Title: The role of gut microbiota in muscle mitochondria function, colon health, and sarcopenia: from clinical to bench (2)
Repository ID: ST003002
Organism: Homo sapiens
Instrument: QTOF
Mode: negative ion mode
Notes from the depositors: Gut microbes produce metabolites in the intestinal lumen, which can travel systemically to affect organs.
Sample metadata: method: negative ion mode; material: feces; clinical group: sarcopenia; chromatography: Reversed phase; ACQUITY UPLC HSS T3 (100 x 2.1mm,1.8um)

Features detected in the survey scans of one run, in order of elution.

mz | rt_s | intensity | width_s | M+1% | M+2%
569.313 | 416 | 5.0e2 | 4 | - | -
981.438 | 416 | 4.5e2 | 5 | - | -
726.339 | 416 | 4.1e2 | 4 | - | -
433.118 | 416 | 3.1e2 | 3 | - | -
573.189 | 416 | 2.5e2 | 6 | - | -
569.208 | 416 | 1.0e3 | 8 | 35 | -
718.355 | 416 | 7.4e2 | 4 | 70 | -
635.178 | 416 | 4.2e2 | 7 | - | -
172.884 | 416 | 3.5e2 | 6 | - | -
557.349 | 416 | 2.9e2 | 7 | - | -
498.280 | 417 | 1.3e3 | 3 | 33 | -
509.192 | 417 | 8.4e2 | 8 | - | -
589.233 | 417 | 6.8e2 | 2 | - | -
707.365 | 417 | 4.0e2 | 3 | 82 | -
554.322 | 417 | 3.7e2 | 12 | - | -
467.277 | 417 | 3.5e2 | 24 | - | -
572.184 | 417 | 7.8e2 | 9 | - | -
548.182 | 417 | 5.9e2 | 3 | - | -
591.190 | 418 | 6.2e2 | 10 | - | -
194.928 | 418 | 4.3e2 | 19 | - | -
528.316 | 418 | 9.5e2 | 3 | - | -
448.305 | 418 | 5.9e2 | 3 | - | -
571.167 | 418 | 3.5e2 | 7 | - | -
567.296 | 418 | 3.0e2 | 4 | - | -
501.297 | 419 | 5.6e2 | 4 | - | -
218.876 | 419 | 5.1e2 | 26 | - | -
603.123 | 419 | 3.4e2 | 2 | - | -
145.865 | 419 | 3.1e2 | 13 | - | -
221.843 | 420 | 1.4e3 | 16 | - | -
143.107 | 420 | 1.1e3 | 4 | - | -
209.949 | 420 | 1.4e3 | 15 | - | -
498.317 | 420 | 1.2e3 | 3 | - | -
389.269 | 420 | 1.2e3 | 3 | 38 | -
413.199 | 420 | 6.5e2 | 5 | - | -
195.933 | 420 | 5.0e2 | 15 | - | -
241.793 | 420 | 4.6e2 | 23 | - | -
553.317 | 421 | 1.2e3 | 21 | - | -
492.331 | 421 | 4.7e2 | 2 | - | -
201.834 | 421 | 3.1e2 | 8 | - | -
193.815 | 421 | 3.1e2 | 3 | - | -
